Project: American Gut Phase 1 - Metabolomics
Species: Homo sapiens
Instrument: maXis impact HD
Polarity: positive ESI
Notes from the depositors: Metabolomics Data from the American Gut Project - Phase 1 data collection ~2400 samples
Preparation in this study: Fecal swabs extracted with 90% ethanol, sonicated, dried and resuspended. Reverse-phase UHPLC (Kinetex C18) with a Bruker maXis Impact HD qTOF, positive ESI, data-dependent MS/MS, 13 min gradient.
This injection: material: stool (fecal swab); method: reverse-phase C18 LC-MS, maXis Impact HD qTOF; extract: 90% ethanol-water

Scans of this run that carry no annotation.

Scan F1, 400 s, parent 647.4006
Peak,ProductMz,I(rel)
1,121.101,9
2,133.087,6
3,161.133,7
4,177.114,6
5,190.076,4
6,199.120,3
7,227.208,4
8,241.144,3
9,253.268,3
10,285.255,5
11,325.273,5
12,356.437,3
13,364.215,4
14,494.815,4
15,525.278,4
16,567.307,3
17,585.388,3
18,591.325,3
19,643.962,3
20,644.403,8
21,645.413,3
22,647.397,100

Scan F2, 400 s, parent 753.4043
Peak,ProductMz,I(rel)
1,147.121,4
2,171.125,4
3,227.200,7
4,307.275,5
5,325.271,13
6,363.978,4
7,377.214,7
8,382.922,5
9,513.317,15
10,514.330,6
11,573.346,14
12,633.356,11
13,634.362,5
14,691.423,6
15,693.381,20
16,694.391,5
17,748.321,4
18,749.468,48
19,750.473,32
20,751.429,16
21,751.476,21
22,753.402,100

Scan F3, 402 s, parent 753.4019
Peak,ProductMz,I(rel)
1,89.058,5
2,143.084,4
3,177.120,4
4,199.153,7
5,244.183,5
6,453.293,13
7,454.293,6
8,513.321,9
9,573.332,8
10,574.334,5
11,633.362,13
12,691.383,8
13,691.419,9
14,693.385,34
15,694.389,12
16,695.415,4
17,739.546,4
18,749.471,13
19,750.463,18
20,751.423,23
21,751.512,16
22,753.404,100

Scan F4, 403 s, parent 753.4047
Peak,ProductMz,I(rel)
1,157.122,9
2,167.089,7
3,175.137,6
4,181.121,6
5,202.171,7
6,210.117,6
7,389.258,8
8,453.305,14
9,514.329,7
10,571.352,7
11,633.366,18
12,634.366,12
13,691.408,13
14,693.333,10
15,693.386,24
16,694.381,10
17,749.412,7
18,749.475,10
19,750.472,10
20,751.416,26
21,751.520,27
22,753.405,100

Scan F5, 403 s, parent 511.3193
Peak,ProductMz,I(rel)
1,89.059,12
2,123.116,5
3,133.084,13
4,166.090,4
5,177.110,4
6,227.200,19
7,255.231,62
8,255.305,3
9,256.237,11
10,276.155,3
11,299.255,3
12,328.232,3
13,329.200,3
14,331.257,5
15,422.300,4
16,468.123,3
17,500.322,3
18,508.288,3
19,508.825,7
20,509.304,6
21,509.362,5
22,511.318,100

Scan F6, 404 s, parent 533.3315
Peak,ProductMz,I(rel)
1,89.061,9
2,133.088,4
3,172.136,4
4,188.104,4
5,200.105,4
6,201.113,3
7,227.201,5
8,240.007,4
9,255.232,52
10,256.239,7
11,293.201,4
12,305.941,4
13,325.244,4
14,325.285,6
15,371.300,4
16,510.763,5
17,522.325,4
18,524.357,4
19,526.291,5
20,531.287,6
21,531.382,35
22,533.331,100

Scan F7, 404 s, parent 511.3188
Peak,ProductMz,I(rel)
1,89.061,8
2,115.071,3
3,117.094,5
4,124.121,5
5,133.092,4
6,146.092,3
7,177.112,5
8,188.111,3
9,199.041,3
10,210.113,3
11,211.210,5
12,227.202,28
13,228.203,4
14,234.188,3
15,255.232,55
16,256.235,15
17,271.176,3
18,276.177,3
19,331.216,4
20,339.243,3
21,509.338,4
22,511.318,100

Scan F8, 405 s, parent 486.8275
Peak,ProductMz,I(rel)
1,89.059,6
2,109.099,4
3,133.088,14
4,211.206,14
5,232.132,7
6,255.232,100
7,256.235,12
8,373.218,4
9,425.241,5
10,478.312,4
11,485.305,10
12,486.821,4

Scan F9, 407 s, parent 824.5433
Peak,ProductMz,I(rel)
1,255.233,3
2,256.236,2
3,595.331,2
4,820.594,2
5,824.544,100

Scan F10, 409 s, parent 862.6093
Peak,ProductMz,I(rel)
1,89.060,6
2,133.088,10
3,253.219,5
4,255.232,100
5,256.234,16
6,779.530,7
7,845.587,4
8,862.612,47

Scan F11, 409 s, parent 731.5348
Peak,ProductMz,I(rel)
1,89.059,5
2,133.086,5
3,255.232,100
4,256.235,17
5,713.506,13
6,731.535,33

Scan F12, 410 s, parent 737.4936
Peak,ProductMz,I(rel)
1,735.487,100
2,737.493,11

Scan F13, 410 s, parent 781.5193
Peak,ProductMz,I(rel)
1,779.513,100
2,781.520,11

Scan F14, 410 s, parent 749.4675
Peak,ProductMz,I(rel)
1,89.062,2
2,109.093,1
3,255.232,6
4,256.238,2
5,284.191,1
6,312.286,1
7,453.290,1
8,495.235,2
9,513.322,2
10,573.344,4
11,633.383,2
12,691.379,2
13,691.458,17
14,692.406,2
15,692.467,6
16,693.380,4
17,693.456,2
18,745.451,2
19,745.524,2
20,746.469,2
21,747.470,2
22,749.464,100

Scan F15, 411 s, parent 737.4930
Peak,ProductMz,I(rel)
1,735.487,100
2,737.495,11

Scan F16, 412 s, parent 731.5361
Peak,ProductMz,I(rel)
1,89.061,7
2,133.085,5
3,255.232,100
4,256.236,19
5,507.284,4
6,713.507,5
7,731.536,18

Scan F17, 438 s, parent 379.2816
Peak,ProductMz,I(rel)
1,85.102,6
2,131.084,5
3,133.083,6
4,191.105,6
5,233.868,8
6,275.157,4
7,281.086,8
8,289.331,6
9,304.023,6
10,334.172,7
11,334.302,6
12,335.169,4
13,362.296,4
14,377.263,6
15,377.310,4
16,379.281,100

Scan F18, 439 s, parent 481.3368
Peak,ProductMz,I(rel)
1,89.059,21
2,133.085,20
3,177.107,7
4,221.137,6
5,239.243,4
6,283.264,100
7,284.270,21
8,285.269,7
9,459.283,6
10,479.338,11

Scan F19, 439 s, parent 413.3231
Peak,ProductMz,I(rel)
1,83.090,4
2,95.069,5
3,97.102,7
4,109.104,5
5,161.080,4
6,211.128,9
7,268.166,4
8,288.068,7
9,319.306,7
10,372.273,5
11,411.189,5
12,411.308,9
13,411.475,10
14,413.322,100

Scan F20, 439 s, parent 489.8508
Peak,ProductMz,I(rel)
1,89.062,6
2,133.086,14
3,137.135,6
4,149.130,7
5,163.149,6
6,191.089,4
7,197.114,5
8,210.117,6
9,283.207,4
10,283.263,100
11,284.238,9
12,284.261,18
13,285.217,5
14,285.267,5
15,365.009,6
16,373.210,6
17,399.235,4
18,477.196,7
19,486.312,4
20,487.337,7
21,487.427,6
22,488.296,8

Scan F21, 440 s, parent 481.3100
Peak,ProductMz,I(rel)
1,87.043,4
2,89.060,13
3,117.087,4
4,133.087,14
5,166.091,5
6,177.115,14
7,199.168,4
8,221.139,7
9,283.264,90
10,284.261,12
11,481.308,100

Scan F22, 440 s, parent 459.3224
Peak,ProductMz,I(rel)
1,80.948,14
2,87.048,5
3,89.059,6
4,90.064,9
5,91.991,6
6,133.085,21
7,134.089,17
8,137.134,5
9,168.092,4
10,176.149,5
11,177.111,17
12,178.113,4
13,239.236,4
14,272.201,4
15,283.226,6
16,283.261,100
17,284.268,26
18,285.282,4
19,329.688,4
20,405.335,4
21,457.322,5

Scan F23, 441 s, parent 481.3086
Peak,ProductMz,I(rel)
1,89.060,6
2,133.084,8
3,177.114,6
4,283.263,51
5,284.268,9
6,481.308,100

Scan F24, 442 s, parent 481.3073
Peak,ProductMz,I(rel)
1,81.074,1
2,87.043,1
3,102.067,1
4,124.078,1
5,133.048,1
6,133.086,5
7,139.054,1
8,149.143,2
9,155.101,1
10,166.090,1
11,177.110,3
12,221.146,1
13,283.264,25
14,284.264,4
15,303.277,2
16,329.226,1
17,362.228,1
18,377.211,1
19,439.327,1
20,470.827,1
21,479.338,3
22,481.306,100

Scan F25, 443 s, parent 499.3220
Peak,ProductMz,I(rel)
1,81.072,6
2,105.068,6
3,109.102,8
4,110.109,8
5,227.193,5
6,257.246,5
7,283.250,4
8,284.256,4
9,340.817,5
10,435.315,5
11,457.987,4
12,479.367,5
13,479.716,5
14,496.568,4
15,497.277,4
16,497.350,19
17,499.322,100

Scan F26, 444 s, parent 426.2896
Peak,ProductMz,I(rel)
1,79.055,27
2,97.100,37
3,149.044,25
4,225.170,24
5,235.162,32
6,255.234,25
7,283.261,100
8,294.320,25
9,322.315,27
10,354.333,30
11,366.295,27
12,424.499,23
13,426.295,30

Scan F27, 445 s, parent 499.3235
Peak,ProductMz,I(rel)
1,87.015,6
2,87.043,21
3,87.096,4
4,96.985,4
5,113.130,6
6,159.067,6
7,161.127,7
8,162.134,4
9,164.797,6
10,199.136,13
11,215.182,5
12,257.106,4
13,262.261,4
14,285.196,6
15,301.287,5
16,319.295,5
17,321.272,5
18,381.314,10
19,391.269,4
20,452.202,5
21,497.350,14
22,499.325,100

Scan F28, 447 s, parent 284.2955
Peak,ProductMz,I(rel)
1,97.885,100
2,112.087,61
3,120.087,66
4,132.087,39
5,164.154,68
6,239.146,54
7,242.247,95
8,263.863,54

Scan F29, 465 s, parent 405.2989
Peak,ProductMz,I(rel)
1,155.112,6
2,158.979,4
3,184.103,6
4,191.011,4
5,195.122,4
6,196.120,4
7,202.108,4
8,217.072,7
9,239.144,4
10,247.110,4
11,255.234,4
12,269.051,4
13,272.087,4
14,283.265,4
15,297.140,4
16,327.230,4
17,339.214,4
18,347.150,7
19,348.166,7
20,349.163,5
21,378.998,4
22,405.299,100

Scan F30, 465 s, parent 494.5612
Peak,ProductMz,I(rel)
1,88.074,8
2,136.039,5
3,180.868,5
4,185.078,6
5,207.132,6
6,221.134,6
7,240.236,5
8,245.045,6
9,262.763,5
10,283.892,8
11,336.226,5
12,381.340,5
13,399.794,6
14,435.200,4
15,437.315,4
16,447.298,4
17,450.249,5
18,465.374,4
19,480.325,8
20,491.340,7
21,492.558,4
22,494.566,100

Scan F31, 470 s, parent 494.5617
Peak,ProductMz,I(rel)
1,89.058,3
2,133.105,5
3,135.100,4
4,165.055,4
5,203.133,3
6,237.155,5
7,311.293,13
8,327.201,3
9,331.833,3
10,359.063,5
11,454.172,4
12,475.477,3
13,492.540,3
14,494.565,100

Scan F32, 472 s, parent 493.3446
Peak,ProductMz,I(rel)
1,85.103,7
2,89.062,18
3,98.982,10
4,115.074,4
5,124.082,7
6,133.084,16
7,134.097,7
8,168.103,5
9,171.134,5
10,177.110,20
11,199.122,5
12,221.141,12
13,267.272,10
14,283.181,5
15,297.252,4
16,297.276,7
17,297.322,4
18,307.098,5
19,311.295,100
20,312.297,28
21,353.217,5
22,435.342,5

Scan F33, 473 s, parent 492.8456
Peak,ProductMz,I(rel)
1,85.101,6
2,87.045,6
3,89.061,26
4,133.063,5
5,133.087,26
6,153.986,5
7,227.198,6
8,267.267,6
9,268.274,6
10,297.277,5
11,311.293,100
12,312.301,18
13,326.761,5
14,484.139,5

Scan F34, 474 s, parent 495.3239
Peak,ProductMz,I(rel)
1,89.061,9
2,109.100,2
3,133.087,9
4,161.118,2
5,177.108,4
6,221.143,2
7,267.266,3
8,311.294,44
9,312.301,14
10,442.270,2
11,495.323,100

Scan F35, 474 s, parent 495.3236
Peak,ProductMz,I(rel)
1,89.061,4
2,124.083,1
3,131.063,1
4,133.084,3
5,134.086,2
6,177.114,2
7,221.146,1
8,265.047,1
9,311.293,25
10,312.298,3
11,492.329,1
12,495.322,100

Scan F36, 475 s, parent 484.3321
Peak,ProductMz,I(rel)
1,90.061,6
2,137.132,5
3,144.056,5
4,152.081,4
5,199.131,4
6,218.969,5
7,221.147,5
8,267.274,6
9,311.295,100
10,312.298,26
11,441.293,4
12,464.397,6
13,481.340,5
14,481.546,8

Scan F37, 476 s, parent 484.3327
Peak,ProductMz,I(rel)
1,81.035,4
2,97.102,4
3,116.114,5
4,151.148,5
5,166.093,5
6,175.130,4
7,291.223,5
8,308.316,4
9,311.296,100
10,466.460,4
11,481.361,10

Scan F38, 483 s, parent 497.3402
Peak,ProductMz,I(rel)
1,85.102,4
2,98.982,1
3,101.063,2
4,137.013,2
5,162.103,2
6,205.105,2
7,302.888,3
8,311.297,3
9,389.424,2
10,412.217,2
11,435.806,1
12,439.335,1
13,446.795,2
14,487.060,1
15,494.564,26
16,495.109,1
17,495.396,2
18,495.505,2
19,495.571,24
20,497.346,100

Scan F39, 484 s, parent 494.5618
Peak,ProductMz,I(rel)
1,86.108,4
2,141.090,2
3,227.193,2
4,283.181,3
5,283.268,3
6,302.132,2
7,311.300,4
8,312.293,3
9,355.283,3
10,363.062,6
11,385.830,5
12,417.847,3
13,457.361,5
14,492.227,2
15,492.319,3
16,492.567,4
17,494.564,100

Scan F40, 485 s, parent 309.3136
Peak,ProductMz,I(rel)
1,85.103,45
2,114.090,57
3,123.088,48
4,135.119,66
5,256.262,41
6,264.166,41
7,268.805,61
8,270.276,100
9,292.905,38
10,303.818,41

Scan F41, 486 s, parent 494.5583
Peak,ProductMz,I(rel)
1,98.989,67
2,127.113,56
3,139.095,100
4,157.125,56
5,226.955,67
6,242.290,86
7,255.162,56
8,283.182,67
9,298.167,89
10,301.191,92
11,434.331,53
12,435.097,75
13,459.806,50
14,463.392,53
15,465.316,56
16,469.655,100
17,478.413,69
18,491.150,47

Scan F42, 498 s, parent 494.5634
Peak,ProductMz,I(rel)
1,98.984,2
2,99.042,3
3,135.115,4
4,147.088,3
5,175.153,3
6,176.057,3
7,318.126,3
8,339.302,2
9,396.921,2
10,410.725,2
11,422.904,3
12,437.225,3
13,464.407,3
14,468.841,3
15,492.543,4
16,494.568,100

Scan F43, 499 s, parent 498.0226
Peak,ProductMz,I(rel)
1,119.082,5
2,171.134,6
3,183.186,6
4,195.154,8
5,256.241,7
6,264.163,8
7,372.981,5
8,390.262,5
9,450.763,6
10,477.379,5
11,493.241,4
12,494.563,13
13,495.570,100

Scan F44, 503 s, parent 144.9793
Peak,ProductMz,I(rel)
1,121.967,100
2,123.968,5
3,131.962,53
4,132.959,9
5,133.959,6

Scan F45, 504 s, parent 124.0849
Peak,ProductMz,I(rel)
1,83.062,100

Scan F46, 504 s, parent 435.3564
Peak,ProductMz,I(rel)
1,80.973,4
2,98.984,100
3,114.068,4
4,133.085,7
5,153.023,7
6,162.905,5
7,163.100,6
8,177.167,5
9,179.003,5
10,229.001,6
11,251.074,6
12,329.159,5
13,415.290,5
14,432.103,7
15,433.292,12

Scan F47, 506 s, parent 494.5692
Peak,ProductMz,I(rel)
1,98.982,2
2,115.076,1
3,130.078,2
4,135.113,2
5,146.185,1
6,171.011,1
7,177.171,2
8,204.129,2
9,211.239,2
10,225.863,2
11,235.208,2
12,242.281,2
13,257.801,1
14,267.160,2
15,270.318,1
16,365.271,2
17,373.383,1
18,377.219,1
19,433.345,2
20,446.768,2
21,475.292,2
22,494.567,100

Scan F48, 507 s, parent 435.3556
Peak,ProductMz,I(rel)
1,98.984,100
2,107.969,7
3,118.092,9
4,164.984,6
5,178.999,6
6,180.986,5
7,182.004,7
8,191.109,7
9,194.994,7
10,198.008,8
11,212.007,12
12,236.131,9
13,264.240,6
14,267.180,6
15,283.176,7
16,330.153,5
17,363.158,7
18,365.178,4
19,416.239,6
20,433.286,15
21,433.314,13
22,433.413,7

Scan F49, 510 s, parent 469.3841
Peak,ProductMz,I(rel)
1,107.105,4
2,127.088,4
3,135.120,6
4,153.135,5
5,242.282,9
6,243.286,4
7,299.256,5
8,332.304,5
9,407.383,5
10,434.818,6
11,466.534,100
12,467.292,4
13,467.338,9
14,467.385,5
15,467.536,55

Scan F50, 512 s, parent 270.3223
Peak,ProductMz,I(rel)
1,85.101,85
2,136.126,69
3,151.153,85
4,201.165,81
5,201.781,100

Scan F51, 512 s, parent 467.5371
Peak,ProductMz,I(rel)
1,101.060,5
2,135.115,7
3,157.123,6
4,162.903,6
5,162.997,7
6,234.194,8
7,239.147,6
8,283.047,7
9,293.034,7
10,405.320,7
11,447.420,6
12,448.414,5
13,449.315,9
14,449.402,6
15,465.239,10
16,467.540,100

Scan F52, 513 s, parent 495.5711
Peak,ProductMz,I(rel)
1,82.071,8
2,98.985,14
3,133.082,6
4,167.143,9
5,169.197,7
6,175.092,6
7,175.137,7
8,212.234,7
9,212.855,7
10,223.081,9
11,242.280,7
12,283.173,8
13,332.290,7
14,337.115,9
15,337.994,8
16,357.342,7
17,365.327,7
18,385.939,9
19,433.340,6
20,492.581,11
21,493.226,13
22,495.573,100

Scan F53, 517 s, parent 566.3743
Peak,ProductMz,I(rel)
1,87.043,5
2,99.087,6
3,110.111,7
4,117.090,8
5,131.074,5
6,137.048,7
7,157.127,5
8,165.097,6
9,203.124,7
10,207.052,7
11,227.197,21
12,228.199,8
13,282.261,9
14,282.283,17
15,309.324,7
16,310.311,18
17,311.356,5
18,327.342,6
19,402.725,6
20,484.211,5
21,563.552,8
22,566.375,100

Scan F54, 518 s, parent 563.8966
Peak,ProductMz,I(rel)
1,107.089,15
2,117.094,32
3,167.093,15
4,223.033,18
5,223.955,15
6,226.195,15
7,227.200,59
8,228.212,14
9,233.168,25
10,255.226,19
11,282.280,92
12,286.813,25
13,310.311,100
14,473.917,22
15,474.258,20
16,511.453,15
17,515.332,22
18,560.384,25
19,560.414,18
20,561.325,85
21,561.384,29
22,562.328,56

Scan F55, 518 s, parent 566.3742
Peak,ProductMz,I(rel)
1,85.054,12
2,107.084,9
3,115.052,9
4,115.074,9
5,127.145,9
6,131.070,8
7,175.134,10
8,184.180,8
9,227.195,22
10,228.205,12
11,255.230,11
12,281.295,11
13,282.280,74
14,299.319,9
15,300.314,16
16,310.307,16
17,312.325,12
18,358.225,11
19,548.589,10
20,563.392,12
21,564.386,15
22,566.376,100

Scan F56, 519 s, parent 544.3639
Peak,ProductMz,I(rel)
1,81.031,12
2,101.064,12
3,117.090,13
4,186.129,11
5,215.139,12
6,227.204,29
7,233.176,14
8,257.267,12
9,287.760,11
10,311.293,10
11,313.698,11
12,321.205,10
13,351.737,9
14,380.738,9
15,429.288,14
16,458.311,11
17,477.819,9
18,488.842,11
19,523.436,10
20,527.147,9
21,541.376,13
22,544.364,100

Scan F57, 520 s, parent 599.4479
Peak,ProductMz,I(rel)
1,81.031,6
2,87.043,24
3,101.099,4
4,115.108,15
5,167.074,6
6,173.150,27
7,177.113,4
8,203.139,5
9,207.131,6
10,213.119,6
11,214.154,11
12,215.159,4
13,231.193,8
14,242.952,5
15,290.790,6
16,427.264,4
17,484.353,6
18,484.773,5
19,503.364,5
20,596.392,8
21,597.438,50
22,599.454,100

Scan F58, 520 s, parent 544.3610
Peak,ProductMz,I(rel)
1,115.075,7
2,150.120,10
3,151.071,10
4,175.134,10
5,185.919,9
6,186.123,14
7,201.074,7
8,227.200,13
9,228.204,13
10,233.175,12
11,244.177,10
12,247.826,9
13,253.188,10
14,262.175,8
15,291.219,8
16,302.211,10
17,371.244,9
18,502.552,7
19,513.216,8
20,524.323,8
21,541.548,14
22,544.359,100

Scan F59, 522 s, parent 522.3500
Peak,ProductMz,I(rel)
1,86.921,15
2,89.062,21
3,95.086,26
4,115.075,22
5,162.906,29
6,190.894,28
7,205.091,33
8,227.203,76
9,281.052,19
10,282.055,26
11,291.823,26
12,340.212,28
13,460.815,23
14,465.478,26
15,481.305,38
16,503.158,26
17,505.474,17
18,507.407,22
19,513.306,28
20,519.387,22
21,520.587,23
22,522.350,100

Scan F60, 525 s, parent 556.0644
Peak,ProductMz,I(rel)
1,80.947,7
2,84.048,9
3,101.091,9
4,115.075,15
5,117.091,7
6,139.071,7
7,175.135,11
8,177.109,7
9,186.126,19
10,189.130,8
11,223.064,9
12,227.204,7
13,233.130,7
14,233.175,9
15,249.112,6
16,268.974,9
17,291.212,13
18,429.282,8
19,552.620,8
20,553.409,100
21,553.854,23
22,554.412,61
